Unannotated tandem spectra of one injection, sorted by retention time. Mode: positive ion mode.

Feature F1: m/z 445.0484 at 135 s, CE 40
Peak m/z	59.0175	86.0927	188.9691	200.9697	218.9810	236.9907	256.1345	279.0014	300.9449	300.9841	309.0113	399.0428	423.6522
rel. int.	12	11	18	13	23	26	12	100	22	21	20	28	11

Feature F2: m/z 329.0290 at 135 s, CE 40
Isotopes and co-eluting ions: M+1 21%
Peak m/z	52.0446	52.9288	56.9657	69.0271	72.9378	73.9154	84.9601	94.0870	110.9757	128.9863	136.0625	150.9809	154.9426	168.9930	172.9528	187.0033	205.0123	208.9417	241.0139	300.9760	319.0438	329.0298
rel. int.	20	16	21	17	19	15	59	17	48	33	21	31	31	59	30	100	39	17	42	78	30	31

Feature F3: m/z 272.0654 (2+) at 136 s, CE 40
Peak m/z	57.0343	69.0340	73.0290	85.0289	97.0289	98.9757	101.0074	110.0127	110.9753	119.0182	127.0387	131.0177	140.0228	146.0233	155.0286	158.9967	161.0282	170.0340	170.9966	182.0336	182.5361	182.9973	189.0075	191.0390	191.5412	200.0443	201.0068	202.9122	203.8827	217.6462	219.0183	243.9893	261.0288	263.0607	272.0651	321.0485
rel. int.	17	9	22	15	15	22	6	8	8	15	12	8	9	17	9	23	13	10	17	52	7	8	8	98	7	35	14	9	8	22	18	9	15	23	100	7

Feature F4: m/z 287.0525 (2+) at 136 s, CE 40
Peak m/z	51.8496	51.9404	56.4560	58.2837	62.3480	65.3081	72.9375	75.7125	81.0339	85.0288	97.0288	99.0440	105.5958	121.3655	138.0074	143.0020	145.0504	153.0179	165.0141	171.2028	191.0378	197.0200	200.0447	206.0266	206.5263	221.1749	261.8889	287.0534	300.9698	321.5962	396.2136
rel. int.	4	5	4	4	5	5	6	4	9	15	7	4	5	4	5	5	7	5	4	5	5	6	6	17	5	21	7	100	6	5	6

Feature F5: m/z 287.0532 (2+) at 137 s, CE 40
Peak m/z	55.9351	67.3947	69.0341	72.9377	79.2128	81.0342	84.3729	85.0288	97.0289	105.6301	109.0287	119.0175	121.0290	127.0393	127.1917	135.9449	144.9574	145.0489	154.3973	174.0173	190.5784	197.0219	206.0266	216.2870	216.3273	221.5794	221.6010	259.0600	287.0530	300.9753
rel. int.	6	5	7	7	5	11	5	19	6	6	6	6	5	10	5	5	5	5	5	5	5	7	22	9	18	10	11	5	100	6

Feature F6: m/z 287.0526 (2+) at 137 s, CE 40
Peak m/z	55.9351	62.3945	66.4172	81.0339	84.9598	85.0287	97.0284	98.9749	144.9580	147.6908	156.0637	205.0024	206.0272	215.3329	270.1991	273.5457	287.0533	291.0020	300.9483	300.9797	350.6502	507.2790	518.1754
rel. int.	7	9	5	18	6	12	7	8	6	5	5	7	10	64	5	7	100	7	10	7	5	5	6

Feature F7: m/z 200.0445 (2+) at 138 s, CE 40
Peak m/z	55.9349	70.0654	73.0288	74.0967	85.0284	95.0497	96.0530	98.9752	110.9749	122.0959	123.0437	124.0476	126.0262	128.9849	140.0467	141.0501	154.0616	154.0853	155.0697	156.0737	158.0167	158.9743	158.9967	159.0133	160.0137	164.1071	168.0373	168.9246	170.9960	182.0536	182.1175	183.9124	201.9226	215.2666	215.2917	300.9604
rel. int.	6	3	3	5	5	7	15	5	5	3	4	18	5	2	30	100	4	3	6	29	4	5	3	4	7	11	4	4	5	8	6	17	11	16	2	5

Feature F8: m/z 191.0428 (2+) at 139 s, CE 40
Peak m/z	55.9352	56.9430	70.9585	72.9377	74.9536	83.9305	88.9689	90.9483	100.9690	102.9485	104.9635	105.9351	114.9844	116.9634	118.9423	127.9559	130.9791	132.9587	132.9948	134.9736	144.9584	145.0648	145.9666	148.0757	148.9895	149.9614	158.9742	159.9460	162.9689	163.0581	163.0752	163.9774	167.9720	176.9846	177.9566	216.8521
rel. int.	12	12	20	17	7	8	7	23	9	11	6	13	48	11	6	9	89	9	21	6	22	15	30	100	28	13	28	9	24	11	9	20	7	43	38	13

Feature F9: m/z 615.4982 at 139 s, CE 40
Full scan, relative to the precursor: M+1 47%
Peak m/z	50.0025	93.8757	104.0105	109.9429	300.9535	300.9855	407.9118	615.4951
rel. int.	16	14	14	16	35	18	17	100

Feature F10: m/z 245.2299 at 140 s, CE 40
Peak m/z	55.9352	57.0341	59.0320	70.0293	70.0658	72.9377	73.0289	73.0474	75.0266	77.0423	84.0449	84.9601	86.0968	90.9481	91.0576	93.0369	98.0967	113.0348	114.0378	116.0707	133.0496	140.0021	142.0322	168.9256	183.9123	185.0288	185.9286	201.9225	202.9647	203.9381	213.9240	217.9541	218.1944	227.9384	231.9692	245.2276
rel. int.	10	3	8	4	3	3	3	3	3	5	5	3	3	2	6	3	3	100	3	5	3	3	3	3	25	3	2	8	6	4	9	3	11	13	5	13

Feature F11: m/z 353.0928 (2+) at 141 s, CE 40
Peak m/z	57.0339	62.4736	62.4771	70.5379	75.9389	78.7684	85.0288	92.4908	127.0392	131.0174	161.0282	182.0336	191.0394	263.0591	272.0655	272.5663	300.9749	353.0913
rel. int.	16	24	28	12	16	14	17	14	15	18	26	53	38	33	98	18	75	100

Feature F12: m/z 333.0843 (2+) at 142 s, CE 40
Peak m/z	69.0341	73.0288	84.0445	85.0288	86.0321	97.0289	98.9757	107.0688	108.0811	109.0844	123.0674	124.0752	125.0792	134.0601	135.0638	136.0617	136.0746	137.0797	152.0706	153.0741	158.9968	170.0820	171.0852	182.0326	217.7265	219.0174	236.0445	237.0282	242.0537	252.0582	263.0610	279.0408	300.9544	315.1264	316.1262	333.0838
rel. int.	9	4	4	10	4	7	6	4	100	90	4	10	7	5	7	11	13	14	77	89	5	7	9	4	17	4	12	4	7	6	4	4	6	84	5	55

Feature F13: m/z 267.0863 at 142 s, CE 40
Peak m/z	135.0164	136.0615	177.0553	226.8945	253.8801
rel. int.	1	100	2	1	1

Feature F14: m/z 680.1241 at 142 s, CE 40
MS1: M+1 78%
Peak m/z	217.1978	217.2233	300.9489
rel. int.	74	100	48

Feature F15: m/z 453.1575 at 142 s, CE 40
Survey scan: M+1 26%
Peak m/z	79.0781	88.0478	277.2616	291.1054	300.9743	306.6936	310.0438	345.7944	453.1584
rel. int.	2	3	3	3	14	3	3	2	100

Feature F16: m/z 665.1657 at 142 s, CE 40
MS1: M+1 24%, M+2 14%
Peak m/z	165.1400	218.9643	300.9678	665.1708
rel. int.	18	100	23	53

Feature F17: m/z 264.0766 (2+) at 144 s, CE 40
Peak m/z	55.9352	62.3796	62.5814	72.9377	81.0454	85.0291	90.9483	96.2536	97.0289	107.9509	122.0713	127.0390	144.0475	145.0505	164.9855	174.0457	183.0507	190.8730	191.8813	191.9722	208.8828	216.2695	216.2950	218.8682	219.1728	219.8752	225.8877	226.8945	232.9258	236.8802	237.8844	245.0519	245.9487	250.8945	300.9630	348.0822
rel. int.	10	6	5	22	8	11	10	5	8	7	100	6	23	5	6	7	8	8	6	6	23	38	10	6	6	13	6	13	8	10	5	12	6	5	13	5

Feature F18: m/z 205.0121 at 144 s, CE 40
Peak m/z	58.0658	108.0812	146.0603	159.0802	177.9569	190.9974	191.9715	205.0134
rel. int.	100	3	4	2	3	4	3	3

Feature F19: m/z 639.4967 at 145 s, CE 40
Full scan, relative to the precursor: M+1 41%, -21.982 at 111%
Peak m/z	78.9178	84.9500	112.0402	171.1110	522.8674	603.8121	639.4971
rel. int.	16	12	15	15	15	15	100

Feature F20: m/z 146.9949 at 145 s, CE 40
Peak m/z	71.0117	80.9090	90.9479	91.0547	96.9379	119.0494	136.0635
rel. int.	39	42	56	69	41	100	38

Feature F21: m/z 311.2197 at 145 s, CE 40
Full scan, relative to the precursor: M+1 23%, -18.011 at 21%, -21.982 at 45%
Peak m/z	55.9352	220.8679	220.9145	246.2888	300.9564	307.2667	311.2191
rel. int.	4	5	22	4	6	4	100

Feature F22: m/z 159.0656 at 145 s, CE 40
Peak m/z	56.9438	58.0667	59.0507	60.0823	70.9585	72.9378	80.9456	88.9689	90.9482	96.9379	98.9560	101.0601	112.9716	113.0604	114.9843	116.0470	116.9664	117.0400	118.0653	118.9431	126.9878	127.0391	130.9812	131.9534	131.9817	132.0816	132.9597	132.9947	142.9816	144.9601	144.9975	145.0344	145.9686	148.9897	154.9816	156.9975
rel. int.	17	4	8	10	17	13	28	5	7	4	13	3	10	3	17	3	41	9	5	3	3	4	100	8	4	3	4	13	4	10	53	13	3	20	5	15

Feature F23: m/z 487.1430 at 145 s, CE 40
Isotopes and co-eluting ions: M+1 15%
Peak m/z	268.9028	300.9599	423.6834	437.3286	487.1421
rel. int.	5	5	5	4	100

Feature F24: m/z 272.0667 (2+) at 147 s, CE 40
Peak m/z	57.0341	61.0289	69.0340	73.0289	85.0288	97.0290	98.9757	110.0125	110.9753	119.0176	127.0389	131.0175	140.0226	146.0228	155.0285	158.9965	161.0289	170.0328	170.9967	176.0232	182.0335	189.0071	191.0389	191.5414	200.0443	201.0078	203.8828	213.9227	216.8917	217.6463	219.0175	243.9903	258.9016	261.0295	263.0610	272.0655
rel. int.	14	8	9	15	11	19	20	12	9	12	11	8	11	11	11	16	14	10	16	15	51	8	87	8	26	10	9	8	8	27	17	12	11	15	19	100

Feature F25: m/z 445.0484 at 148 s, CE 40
Peak m/z	74.9650	89.0742	109.0022	214.0982	214.1301	214.1711	214.2079	236.9909	275.0558	279.0004	300.9767	309.0120	399.0413
rel. int.	12	11	12	12	15	76	23	39	13	100	25	14	18

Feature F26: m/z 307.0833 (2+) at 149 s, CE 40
Peak m/z	74.0065	76.0222	76.0399	84.0449	85.0400	85.0484	102.0552	116.0166	130.0499	131.0444	131.9938	140.0166	142.0323	162.0221	177.0330	179.0485	185.0380	199.0718	209.0050	211.0208	215.9328	215.9594	231.0436	233.0589	235.0205	242.5616	243.0433	257.0762	267.0535	269.5672	275.5673	298.5709	307.0831	355.0739	356.0802	409.0859
rel. int.	3	14	18	100	4	3	3	4	88	9	4	5	3	12	19	18	9	5	3	4	3	4	28	5	12	4	8	8	4	4	12	8	8	26	4	5

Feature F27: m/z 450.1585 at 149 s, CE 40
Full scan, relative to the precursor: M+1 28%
Peak m/z	300.9495	355.8650	394.9176	450.1578
rel. int.	43	7	7	100

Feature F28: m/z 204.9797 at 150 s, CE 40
Peak m/z	58.0658	108.0810	146.0600	190.9967
rel. int.	100	3	3	5

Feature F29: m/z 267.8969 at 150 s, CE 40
Peak m/z	136.0615
rel. int.	100

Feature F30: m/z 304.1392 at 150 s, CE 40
Peak m/z	51.9408	54.9970	60.0564	72.9376	73.1058	84.9600	115.9832	125.0819	127.0394	152.0705	158.0803	179.0348	188.0911	218.8689	300.9486	304.1390
rel. int.	9	8	8	12	12	9	8	9	21	10	13	9	10	25	16	100

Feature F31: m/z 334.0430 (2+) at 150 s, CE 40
Peak m/z	84.0450	94.1158	97.0286	112.7569	130.0502	136.0616	145.0610	156.1031	207.6250	208.8836	215.4533	215.4940	215.5284	221.5794	221.6013	245.0600	300.9752	306.4183	324.6286	411.4857
rel. int.	63	30	33	25	38	69	25	27	27	49	100	78	29	55	57	37	48	31	31	26

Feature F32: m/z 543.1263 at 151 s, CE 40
Peak m/z	98.0222	216.8612	300.9727	306.8041	543.1321
rel. int.	8	65	13	8	100

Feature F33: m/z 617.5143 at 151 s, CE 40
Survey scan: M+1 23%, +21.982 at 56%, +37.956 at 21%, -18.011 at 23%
Peak m/z	67.0545	300.9742	316.0519	460.3720	579.7292	617.5075
rel. int.	24	40	20	21	22	100

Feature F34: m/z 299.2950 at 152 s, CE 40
Peak m/z	56.9655	57.0706	69.0705	70.0657	71.0862	81.0340	84.0450	89.0606	121.1003	140.0678	181.0502	183.9128	202.9132	257.0775	258.9021	299.2945
rel. int.	12	27	23	13	13	18	39	12	12	15	32	18	16	33	12	100

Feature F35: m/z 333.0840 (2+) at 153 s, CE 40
Peak m/z	52.0108	62.4590	85.0291	85.8844	97.0293	107.8332	109.0298	109.0839	123.0553	124.0396	136.0617	140.0223	145.3594	157.3698	198.2126	208.8839	219.0184	236.0445	242.0543	252.0543	252.5611	300.9409	300.9853	317.0705	317.6201	333.0812
rel. int.	8	19	14	8	11	9	9	9	16	9	28	9	9	10	9	10	19	20	11	10	9	25	33	11	9	100

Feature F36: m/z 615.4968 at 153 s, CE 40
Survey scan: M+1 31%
Peak m/z	138.0617	215.1379	226.0132	295.0842	300.9626	356.0004	615.4946
rel. int.	10	100	9	11	35	10	73

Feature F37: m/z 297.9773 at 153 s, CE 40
Peak m/z	55.9352	75.9154	81.1128	84.0448	152.0567	166.0730	168.9245	181.0488	183.9125	185.9292	203.9393	216.0668	216.1054	217.7650	221.9285	239.9380	241.9872	257.0774	283.8683	290.0588	297.9775
rel. int.	21	13	12	30	14	37	17	100	20	13	16	18	42	12	14	19	16	30	16	15	27

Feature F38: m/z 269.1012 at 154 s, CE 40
Peak m/z	55.9353	110.0715	122.0713	136.0619	137.0665	140.0710	181.0493	208.8839	237.2233	251.2003	255.8811
rel. int.	1	2	2	100	81	1	1	2	1	1	2

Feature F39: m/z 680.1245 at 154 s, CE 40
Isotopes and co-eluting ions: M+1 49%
Peak m/z	82.9504	85.8946	191.9821	216.1405	237.1135	300.9742
rel. int.	11	9	10	100	10	21

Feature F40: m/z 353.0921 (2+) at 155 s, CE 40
Peak m/z	53.4722	55.9659	69.4724	69.8631	87.3825	93.6320	126.2955	149.4922	182.0336	191.0392	216.9847	272.0656	300.9632	317.7480	324.8662	337.2417	339.9106	353.0928	359.6248	381.4319
rel. int.	12	13	12	14	12	13	12	14	32	52	100	65	36	15	15	14	14	72	18	14

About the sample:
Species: Triticum aestivum
Instrument: Thermo Q Exactive HF-X Orbitrap
Extract: 80% methanol
Strain: Zhengmai 7698
Method: positive polarity, C18
Material: grain
Run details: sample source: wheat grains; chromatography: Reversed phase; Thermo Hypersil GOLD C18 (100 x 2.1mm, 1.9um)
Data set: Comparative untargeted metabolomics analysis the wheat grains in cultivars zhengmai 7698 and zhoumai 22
